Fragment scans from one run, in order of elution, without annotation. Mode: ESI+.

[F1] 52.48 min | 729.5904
peak_mz height
184.005 1.00
524.582 0.04
545.636 0.03
546.541 0.17
588.620 0.02
669.641 0.15
670.533 0.98
671.173 0.03
711.681 0.14

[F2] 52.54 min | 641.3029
peak_mz height
137.108 0.02
267.237 0.81
340.039 0.38
622.995 0.08
624.278 1.00

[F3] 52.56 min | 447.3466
peak_mz height
85.054 0.24
99.056 0.19
141.056 0.78
149.017 0.08
167.037 0.02
289.124 1.00
307.228 0.38
429.505 0.04
431.237 0.05

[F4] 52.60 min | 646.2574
peak_mz height
93.070 0.08
95.086 0.10
98.908 0.05
107.086 0.08
109.101 0.10
123.115 0.06
135.118 0.05
276.015 0.04
311.294 0.07
335.831 0.05
410.454 0.05
432.813 0.05
633.583 0.04
646.258 1.00

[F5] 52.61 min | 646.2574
peak_mz height
249.203 0.21
286.176 0.21
308.286 0.24
326.225 0.23
342.292 0.36
343.407 0.28
361.360 0.40
364.381 0.56
586.642 0.20
588.539 0.27
603.741 0.21
627.659 0.61
628.672 1.00
629.555 0.70

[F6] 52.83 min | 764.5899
peak_mz height
579.633 0.37
623.623 1.00
706.639 0.20

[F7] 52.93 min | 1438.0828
peak_mz height
705.952 0.16
706.631 0.77
707.585 0.04
720.631 0.10
732.586 1.00
733.569 0.09
746.622 0.13
889.656 0.04
915.631 0.16
916.674 0.05
1379.093 0.05

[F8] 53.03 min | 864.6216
peak_mz height
679.636 0.34
732.665 0.17
733.635 1.00
806.659 0.10

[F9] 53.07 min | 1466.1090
peak_mz height
732.748 0.63
733.734 1.00
734.688 0.53
746.689 0.08
747.720 0.12
748.701 0.08
915.744 0.02
916.794 0.05
917.786 0.04
1407.219 0.06

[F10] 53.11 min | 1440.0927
peak_mz height
706.618 0.93
707.636 0.88
708.615 0.15
720.644 0.10
721.653 0.12
732.692 0.84
733.640 1.00
734.606 0.25
746.650 0.11
747.695 0.13
915.716 0.08
916.695 0.16
917.688 0.10
1380.010 0.07

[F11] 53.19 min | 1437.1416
peak_mz height
703.768 0.04
704.722 0.10
705.748 0.51
706.668 0.04
719.801 0.02
730.688 0.03
732.678 1.00
733.685 0.12
746.789 0.08
915.157 0.08
915.770 0.74
916.794 0.11
917.849 0.02

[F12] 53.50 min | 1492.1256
peak_mz height
732.674 0.62
733.655 0.90
734.641 0.43
746.645 0.08
747.667 0.12
748.650 0.06
758.662 0.59
759.680 1.00
760.659 0.58
772.666 0.08
773.683 0.13
774.677 0.09
942.732 0.06
1433.126 0.11

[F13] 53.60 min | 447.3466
peak_mz height
83.027 0.02
85.111 0.24
99.063 0.20
141.031 0.84
148.932 0.07
166.906 0.02
289.089 1.00
307.170 0.37
429.449 0.03
431.216 0.03

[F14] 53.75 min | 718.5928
peak_mz height
184.028 1.00
185.009 0.09
575.621 0.04
576.626 0.12
577.642 0.33
699.726 0.05
700.737 0.08

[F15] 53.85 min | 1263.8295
peak_mz height
338.335 0.25
631.009 0.21
754.871 0.13
782.772 0.16
811.015 0.26
882.897 0.14
897.878 0.29
970.870 0.27
971.944 0.29
973.051 1.00
990.745 0.19
1092.201 0.13
1203.467 0.15
1246.003 0.30

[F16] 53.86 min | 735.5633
peak_mz height
124.999 0.03
184.073 1.00
185.077 0.36
186.078 0.27
187.081 0.05

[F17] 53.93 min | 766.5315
peak_mz height
91.054 0.02
95.085 0.04
109.101 0.03
119.086 0.03
121.101 0.02
125.000 0.03
184.074 1.00
203.180 0.04
264.269 0.06
265.253 0.04
330.280 0.03
339.290 0.22
625.519 0.38
668.477 0.04

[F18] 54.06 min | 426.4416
peak_mz height
104.030 0.08
128.110 0.07
163.114 0.07
183.193 0.05
313.971 0.08
325.668 0.06
366.345 0.21
370.416 0.25
384.464 0.25
391.377 0.18
396.704 0.13
408.429 1.00
417.731 0.26
418.424 0.10

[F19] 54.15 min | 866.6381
peak_mz height
117.070 0.02
125.000 0.03
184.074 1.00
681.580 0.11
683.399 0.12

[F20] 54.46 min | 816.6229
peak_mz height
91.054 0.03
95.085 0.06
109.101 0.02
119.086 0.02
121.101 0.02
123.117 0.02
125.000 0.02
184.073 1.00
185.077 0.05
354.279 0.02
631.566 0.22
675.534 0.17

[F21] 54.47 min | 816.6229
peak_mz height
183.996 0.04
631.658 1.00
675.622 0.50
758.664 0.14

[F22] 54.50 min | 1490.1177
peak_mz height
732.607 0.91
746.648 0.12
758.628 1.00
772.645 0.13
915.660 0.05
941.709 0.05
1431.141 0.06

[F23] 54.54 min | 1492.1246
peak_mz height
732.695 0.65
733.697 0.94
734.680 0.44
746.668 0.10
747.674 0.11
748.729 0.08
758.748 0.70
759.699 1.00
760.696 0.55
772.682 0.07
773.722 0.12
774.711 0.08
942.801 0.07
1433.293 0.10

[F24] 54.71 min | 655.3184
peak_mz height
199.126 0.02
203.218 0.02
281.242 1.00
299.361 0.02
340.014 0.40
341.415 0.04
369.355 0.05
371.369 0.04
599.099 0.02
618.893 0.03
636.498 0.08
638.180 0.87

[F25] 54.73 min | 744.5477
peak_mz height
184.034 0.19
601.677 0.09
602.755 0.14
603.663 1.00
685.636 0.02

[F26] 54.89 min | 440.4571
peak_mz height
95.100 0.07
151.163 0.06
212.237 0.08
296.342 0.12
310.379 0.05
314.367 0.09
336.831 0.07
377.432 0.08
384.360 1.00
395.432 0.06
405.662 0.10
412.440 0.08
421.915 0.13
423.460 0.72

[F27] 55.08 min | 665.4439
peak_mz height
161.131 0.05
184.073 1.00
185.078 0.12
274.854 0.05
396.268 0.09
396.334 0.05
446.997 0.07
553.344 0.11
563.163 0.05
586.752 0.07
609.399 0.22
648.542 0.16
665.447 0.06

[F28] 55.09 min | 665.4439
peak_mz height
184.072 0.32
229.180 0.05
524.671 0.07
553.619 0.08
589.760 0.08
604.409 0.05
605.779 0.09
607.730 0.05
608.694 0.07
609.613 0.81
630.718 0.30
646.961 0.24
647.753 1.00
648.670 0.53

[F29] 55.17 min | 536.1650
peak_mz height
147.066 0.10
149.045 0.60
167.056 0.10
221.085 0.16
223.064 0.12
225.043 0.05
239.095 0.06
281.051 1.00
299.062 0.95
326.966 0.13
341.018 0.15
344.977 0.27
359.029 0.15
415.037 0.54

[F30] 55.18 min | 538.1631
peak_mz height
149.045 0.89
151.042 0.25
221.084 0.18
281.051 0.85
282.052 0.38
283.048 0.96
299.062 0.75
300.062 0.39
301.059 0.86
343.015 0.17
346.974 0.28
361.026 0.18
416.037 0.20
417.035 1.00

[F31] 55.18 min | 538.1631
peak_mz height
281.117 0.10
282.115 0.08
283.132 0.13
299.058 0.04
300.123 0.02
301.112 0.05
504.345 0.08
505.238 0.51
520.357 0.22
521.256 1.00

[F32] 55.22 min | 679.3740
peak_mz height
184.084 0.03
305.344 0.22
322.089 0.48
323.375 1.00
623.590 0.03
660.775 0.05
662.314 0.72

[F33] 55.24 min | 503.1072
peak_mz height
147.066 0.18
149.045 1.00
167.055 0.18
221.084 0.24
239.095 0.09
264.269 0.05
281.051 0.77
299.062 0.70
326.966 0.22
341.018 0.20
344.977 0.42
359.029 0.19
399.006 0.02
415.037 0.49

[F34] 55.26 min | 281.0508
peak_mz height
95.035 0.15
97.096 0.19
161.969 0.29
183.174 0.25
207.151 0.67
224.236 0.51
235.212 0.18
245.222 1.00
262.172 0.20
263.195 0.64
264.213 0.69
265.208 0.15
267.182 0.64
269.030 0.68

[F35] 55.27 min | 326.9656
peak_mz height
311.942 0.01
326.966 1.00

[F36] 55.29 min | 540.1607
peak_mz height
149.045 0.66
151.042 0.46
281.051 0.28
282.052 0.26
283.048 1.00
284.049 0.32
285.045 0.37
300.062 0.25
301.059 0.97
302.059 0.31
303.056 0.39
417.035 0.27
418.035 0.25
419.032 0.85

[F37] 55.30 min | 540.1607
peak_mz height
281.140 0.03
282.087 0.03
283.085 0.11
284.066 0.05
285.094 0.06
300.091 0.02
301.098 0.05
302.132 0.02
303.121 0.02
506.166 0.04
507.223 0.51
522.326 0.07
523.223 1.00

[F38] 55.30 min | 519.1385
peak_mz height
147.066 0.12
149.045 0.69
167.055 0.11
221.084 0.14
223.063 0.07
225.043 0.04
239.094 0.05
281.051 1.00
299.062 0.91
326.966 0.18
341.017 0.12
344.977 0.31
359.028 0.13
415.036 0.26

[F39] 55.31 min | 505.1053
peak_mz height
147.066 0.18
149.045 1.00
151.041 0.28
167.055 0.16
221.085 0.16
281.051 0.38
282.051 0.17
283.048 0.40
299.062 0.32
300.062 0.15
301.059 0.38
328.963 0.19
346.974 0.38
417.035 0.30

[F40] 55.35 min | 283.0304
peak_mz height
99.084 0.05
133.080 0.30
165.145 0.05
170.206 0.07
171.013 0.06
222.038 0.03
254.255 0.19
265.273 1.00
267.064 0.09

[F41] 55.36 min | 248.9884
peak_mz height
118.121 0.24
125.106 0.04
132.141 1.00
151.101 0.04
160.843 0.13
163.137 0.05
176.060 0.06
206.203 0.04
207.167 0.05
208.247 0.09
231.180 0.17
232.264 0.05
238.973 0.08
240.019 0.07

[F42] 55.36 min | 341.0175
peak_mz height
97.117 0.03
137.051 0.07
207.018 0.06
211.055 0.03
268.321 0.09
285.355 0.11
304.208 0.03
308.767 0.03
325.025 0.97
326.049 1.00
326.964 0.04

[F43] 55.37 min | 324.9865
peak_mz height
309.963 0.01
324.987 1.00

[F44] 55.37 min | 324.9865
peak_mz height
82.119 0.09
113.005 0.09
167.096 0.06
181.046 0.10
221.090 0.08
241.296 0.09
256.267 0.10
264.288 0.09
265.232 0.31
267.076 0.12
279.303 0.18
289.044 0.21
293.284 0.14
307.307 1.00

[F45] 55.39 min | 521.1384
peak_mz height
252.268 0.11
253.273 0.02
256.264 0.02
264.268 1.00
265.272 0.19
282.279 0.19
283.282 0.03
502.499 0.04

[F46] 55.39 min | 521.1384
peak_mz height
264.304 0.98
265.299 0.21
281.058 0.19
282.152 0.18
283.086 0.24
299.102 0.09
300.133 0.04
301.145 0.10
417.162 0.04
490.698 0.11
502.615 0.61
503.668 0.27
504.574 0.07
505.225 1.00

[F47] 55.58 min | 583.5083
peak_mz height
201.106 0.04
203.076 0.08
261.218 0.06
267.208 0.06
269.177 0.19
277.234 0.07
279.237 1.00
285.227 0.14
287.274 0.05
425.483 0.05
491.523 0.12
509.482 0.06
527.417 0.22
565.579 0.32

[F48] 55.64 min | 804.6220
peak_mz height
184.025 0.07
605.640 0.27
619.683 0.75
621.670 0.08
663.732 0.09
744.919 0.03
745.601 0.28
746.659 1.00
761.642 0.02

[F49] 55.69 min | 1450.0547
peak_mz height
361.276 0.16
362.339 0.09
364.315 0.41
365.288 0.22
583.600 0.10
584.634 0.11
692.693 0.24
724.684 0.59
725.661 1.00
726.675 0.56
758.742 0.20
947.010 0.11
947.943 0.17
948.964 0.17

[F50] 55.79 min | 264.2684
peak_mz height
70.020 0.06
90.965 0.11
96.040 0.08
108.106 0.07
109.943 0.06
118.086 0.06
133.139 1.00
149.100 0.08
175.196 0.14
184.037 0.06
205.062 0.06
246.276 0.07
247.301 0.21
255.038 0.06

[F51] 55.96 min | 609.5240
peak_mz height
171.097 0.07
261.304 0.07
267.243 0.09
269.268 0.13
279.284 1.00
285.236 0.15
287.293 0.17
305.377 0.58
355.185 0.11
517.676 0.16
535.654 0.11
551.712 0.07
590.914 0.09
591.655 0.58

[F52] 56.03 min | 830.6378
peak_mz height
125.000 0.02
146.982 0.41
184.074 0.81
185.077 0.02
246.089 0.02
248.105 0.03
339.288 0.03
625.519 0.18
647.500 1.00
771.494 0.15

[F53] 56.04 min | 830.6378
peak_mz height
184.081 0.03
645.703 0.18
647.633 0.22
689.741 0.03
771.604 1.00
772.726 0.10

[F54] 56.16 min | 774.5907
peak_mz height
184.069 1.00
185.034 0.20
186.015 0.05
390.353 0.04
632.685 0.03
649.685 0.03
650.693 0.05
730.639 0.14
731.651 0.06

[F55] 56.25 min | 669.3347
peak_mz height
277.259 0.12
294.319 0.03
295.285 1.00
340.037 0.35
650.665 0.05
652.218 0.75
652.855 0.02

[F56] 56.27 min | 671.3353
peak_mz height
151.112 0.03
277.319 0.10
278.311 0.04
279.309 0.02
295.236 0.66
296.324 0.25
297.295 0.35
340.064 0.16
341.035 0.09
341.986 0.27
653.363 0.27
654.338 1.00

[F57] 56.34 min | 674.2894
peak_mz height
311.336 0.22
336.227 0.04
339.268 0.03
364.292 1.00
390.325 0.03
392.328 0.02
655.658 0.05
656.626 0.22
657.487 0.11

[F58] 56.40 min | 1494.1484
peak_mz height
734.681 0.90
735.673 0.07
748.695 0.12
760.664 1.00
761.664 0.07
774.677 0.13
917.741 0.05
943.718 0.06
1435.230 0.05

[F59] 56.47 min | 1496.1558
peak_mz height
98.984 0.05
125.000 0.12
184.073 1.00
185.077 0.13
186.078 0.03

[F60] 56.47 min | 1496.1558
peak_mz height
734.695 0.67
735.710 0.96
736.686 0.38
748.727 0.10
749.723 0.12
760.698 0.68
761.706 1.00
762.703 0.48
774.717 0.08
775.793 0.16
776.830 0.06
918.750 0.06
944.861 0.06
1437.316 0.10

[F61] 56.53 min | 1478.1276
peak_mz height
717.854 0.04
718.734 1.00
732.735 0.10
734.749 0.09
744.861 0.11
760.723 0.65
761.833 0.02
774.725 0.12
901.816 0.02
943.867 0.09
1419.265 0.05

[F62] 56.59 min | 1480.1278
peak_mz height
718.626 0.69
719.667 1.00
720.651 0.57
733.736 0.11
734.673 0.27
745.775 0.09
746.640 0.21
760.653 0.53
761.681 0.74
762.670 0.31
774.702 0.09
775.765 0.16
944.732 0.08
1421.216 0.12

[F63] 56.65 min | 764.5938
peak_mz height
125.000 0.04
184.073 1.00
185.077 0.41
186.078 0.40
187.081 0.08

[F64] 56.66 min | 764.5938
peak_mz height
183.984 1.00
184.968 0.46
185.973 0.41
186.964 0.07
705.638 0.02

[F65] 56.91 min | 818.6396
peak_mz height
183.974 0.79
552.389 0.04
633.773 0.43
677.637 0.72
758.815 0.03
759.694 0.21
760.672 1.00
782.811 0.02

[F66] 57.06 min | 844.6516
peak_mz height
183.962 0.12
657.735 0.06
658.749 0.07
659.704 0.94
660.587 0.03
661.700 0.04
703.622 0.77
704.339 0.04
784.781 0.03
785.655 0.27
786.770 1.00
826.675 0.02

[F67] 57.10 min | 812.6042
peak_mz height
183.991 1.00
184.981 0.18
185.963 0.03
627.635 0.02
628.697 0.03
751.662 0.03
752.616 0.16
753.653 0.03

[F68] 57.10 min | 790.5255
peak_mz height
120.966 0.04
164.008 0.13
184.073 1.00
185.077 0.33
186.078 0.25
187.081 0.03
627.535 0.07
649.517 0.35
747.494 0.12
790.532 0.05

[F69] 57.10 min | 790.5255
peak_mz height
184.011 0.63
185.001 0.23
186.021 0.16
187.047 0.02
605.661 0.05
649.624 1.00
667.640 0.06
731.656 0.05
747.567 0.92

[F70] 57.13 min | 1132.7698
peak_mz height
610.753 0.10
628.802 0.69
646.789 0.08
786.801 0.02
790.852 0.16
848.690 0.06
850.813 0.06
876.732 0.04
952.827 0.20
970.918 0.16
1114.831 1.00
1116.042 0.04

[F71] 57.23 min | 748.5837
peak_mz height
184.036 1.00
184.949 0.06
364.344 0.15
385.362 0.07
605.671 0.03
606.711 0.03
607.702 0.10
649.667 0.03
650.665 0.05
730.691 0.03

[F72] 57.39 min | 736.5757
peak_mz height
125.000 0.04
184.073 1.00
185.077 0.25
186.078 0.11

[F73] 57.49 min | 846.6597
peak_mz height
184.052 0.19
505.482 0.03
659.779 0.10
660.841 0.14
661.719 1.00
663.741 0.20
705.640 0.29
782.679 0.09
783.699 0.06
787.593 0.99
788.757 0.56
808.675 0.12
809.740 0.06
829.875 0.03

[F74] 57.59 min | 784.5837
peak_mz height
184.036 0.49
599.682 0.04
600.672 0.20
601.646 0.07
643.715 0.03
723.862 0.14
724.685 1.00
725.651 0.34

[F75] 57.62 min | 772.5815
peak_mz height
184.016 0.75
184.936 0.03
603.634 0.06
629.713 0.12
630.748 0.47
631.687 1.00
712.597 0.05
713.674 0.04
729.650 0.04

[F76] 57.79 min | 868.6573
peak_mz height
121.101 0.04
184.073 1.00
207.999 0.06
277.204 0.03
284.346 0.03
337.255 0.03
453.387 0.03
483.494 0.03
504.346 0.14
586.325 0.04
683.597 0.29
685.415 0.34
808.570 0.05
824.753 0.03

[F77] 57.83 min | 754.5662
peak_mz height
120.966 0.15
146.982 0.36
164.008 0.44
184.073 0.31
364.260 0.15
365.265 0.16
389.305 0.52
390.308 1.00
391.312 0.68
571.466 0.31
591.535 0.36
613.515 0.49
695.507 0.28
711.494 0.18

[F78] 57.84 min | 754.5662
peak_mz height
266.246 0.04
267.335 0.04
364.278 0.80
365.287 1.00
366.260 0.45
389.346 0.28
390.328 0.55
391.334 0.37
571.529 0.03
613.619 0.16
695.579 0.27
711.564 0.11
735.662 0.13
736.665 0.34

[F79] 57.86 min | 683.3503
peak_mz height
291.315 0.16
309.292 1.00
340.017 0.31
627.649 0.02
664.302 0.03
665.052 0.04
665.815 0.14
666.430 0.55

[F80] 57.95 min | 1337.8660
peak_mz height
630.832 0.15
792.793 0.09
810.982 0.08
954.952 0.40
970.823 0.32
971.790 0.26
972.845 0.18
1116.923 0.58
1133.955 0.31
1135.019 0.15
1157.907 0.14
1174.977 0.08
1319.049 0.08
1319.962 1.00

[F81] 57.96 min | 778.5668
peak_mz height
385.308 0.24
386.330 0.41
387.349 0.20
388.755 0.02
389.389 0.32
390.336 0.76
392.365 0.81
393.351 1.00
394.357 0.48
637.649 0.05
759.708 0.18
760.703 0.49

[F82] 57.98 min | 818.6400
peak_mz height
184.000 0.29
504.508 0.06
505.505 0.02
552.516 0.03
633.681 1.00
676.766 0.03
677.666 0.06
695.565 0.03
759.666 0.12
760.681 0.13
775.656 0.03
800.858 0.02

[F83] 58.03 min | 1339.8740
peak_mz height
582.092 0.09
602.136 0.10
630.673 0.29
705.409 0.12
760.657 1.00
786.781 0.49
787.735 0.22
852.167 0.08
854.741 0.11
970.989 0.20
973.629 0.36
1118.980 0.09
1135.046 0.13
1321.942 0.73

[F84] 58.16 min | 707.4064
peak_mz height
184.047 0.58
184.957 0.06
322.084 0.36
351.413 1.00
688.598 0.04
689.839 0.13
690.527 0.32

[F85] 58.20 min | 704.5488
peak_mz height
184.028 0.21
313.370 0.02
314.323 0.04
339.358 0.16
340.359 0.31
341.351 0.15
364.339 0.74
365.345 1.00
366.324 0.49
390.353 0.11
391.354 0.17
392.352 0.09
685.698 0.18
686.692 0.32

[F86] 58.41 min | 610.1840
peak_mz height
149.045 0.23
221.085 0.40
222.086 0.07
239.096 0.14
267.000 0.09
281.052 0.22
285.010 0.31
286.011 0.07
299.063 0.19
355.071 1.00
356.071 0.33
357.068 0.08
400.986 0.16
415.038 0.11

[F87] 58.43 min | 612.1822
peak_mz height
149.045 0.26
221.084 0.34
223.081 0.13
239.095 0.14
281.051 0.18
283.049 0.12
285.010 0.27
287.007 0.18
299.062 0.16
355.070 0.68
356.071 0.50
357.068 1.00
402.982 0.17
417.035 0.13

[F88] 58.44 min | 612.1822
peak_mz height
221.026 0.04
223.049 0.02
281.039 0.04
283.036 0.03
355.103 0.63
356.090 0.51
357.064 1.00
371.092 0.03
372.204 0.03
373.100 0.05
417.122 0.02
579.174 0.07
595.206 0.04

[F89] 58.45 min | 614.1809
peak_mz height
149.045 0.21
221.084 0.23
222.085 0.14
223.081 0.25
283.049 0.17
285.009 0.13
287.007 0.27
301.059 0.17
355.070 0.23
356.071 0.36
357.068 1.00
358.068 0.56
359.066 0.59
402.982 0.12

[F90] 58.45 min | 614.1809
peak_mz height
221.089 0.03
223.098 0.03
283.122 0.04
355.164 0.21
356.175 0.38
357.152 1.00
358.142 0.58
359.160 0.49
373.186 0.05
374.161 0.03
375.188 0.03
580.207 0.03
581.227 0.08
597.308 0.04

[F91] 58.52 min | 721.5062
peak_mz height
184.080 1.00
185.185 0.10
186.129 0.05
480.560 0.10
538.601 0.16
578.446 0.28
579.981 0.09
580.702 0.72
597.649 0.09
606.628 0.07
617.898 0.10
663.685 0.69
702.727 0.09
704.993 0.19

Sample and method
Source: Homo sapiens
Acquired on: LTQ Orbitrap Velos
Preparation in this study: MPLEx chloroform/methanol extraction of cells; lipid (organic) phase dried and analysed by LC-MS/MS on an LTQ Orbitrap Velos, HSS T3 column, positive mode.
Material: primary lung fibroblasts
Treatment: mock infection (no virus)
Method: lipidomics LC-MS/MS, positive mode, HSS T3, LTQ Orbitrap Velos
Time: 48 h
Title: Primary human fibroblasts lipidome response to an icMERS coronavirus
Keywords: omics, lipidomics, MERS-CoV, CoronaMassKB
